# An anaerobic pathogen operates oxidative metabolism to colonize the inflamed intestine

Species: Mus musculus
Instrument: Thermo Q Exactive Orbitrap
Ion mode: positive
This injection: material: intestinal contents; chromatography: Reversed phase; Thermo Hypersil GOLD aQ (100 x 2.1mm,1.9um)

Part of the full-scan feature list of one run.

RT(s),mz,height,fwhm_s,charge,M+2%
445,118.0862,1.9e6,6,-,-
445,316.1214,1.1e6,3,1,5
446,320.7233,7.6e5,3,2,-
446,118.0862,1.8e6,1,-,-
447,297.1445,1.5e6,3,1,-
448,118.0862,2.0e6,5,-,-
448,83.0609,1.0e6,7,-,-
448,338.1710,1.8e6,3,1,-
448,323.1238,1.6e6,3,1,-
448,365.7160,1.3e6,3,2,-
448,730.4247,9.3e5,3,1,8
448,349.1506,8.8e5,3,1,-
449,207.0653,1.8e6,3,1,-
449,247.1442,1.7e6,10,2,-
449,227.1279,3.8e6,2,1,-
449,565.1554,1.7e6,3,1,6
449,597.1452,1.6e6,3,1,6
449,614.1717,1.4e6,3,1,7
449,225.0758,7.8e5,3,1,-
450,118.0863,1.9e6,2,-,-
450,207.0654,1.6e6,2,-,-
450,85.0846,8.6e5,2,-,-
452,170.1177,1.1e6,3,1,-
452,188.1283,8.1e5,2,1,-
452,417.2351,1.6e6,3,2,-
453,584.1612,1.1e6,3,1,7
453,567.1347,1.0e6,3,1,6
453,177.0548,8.1e5,6,1,-
455,599.2855,1.7e6,3,2,-
457,118.0862,1.9e6,2,-,-
459,428.2743,8.1e5,3,2,-
460,702.3309,5.7e6,2,3,-
460,118.0862,2.0e6,4,-,-
460,279.1704,1.1e6,3,1,-
460,330.2387,9.7e5,3,1,-
460,540.3042,8.8e5,2,-,-
460,432.4448,7.6e5,3,-,-
462,454.2338,7.5e5,3,1,-
463,83.0609,9.0e5,4,-,-
464,118.0862,1.9e6,3,-,-
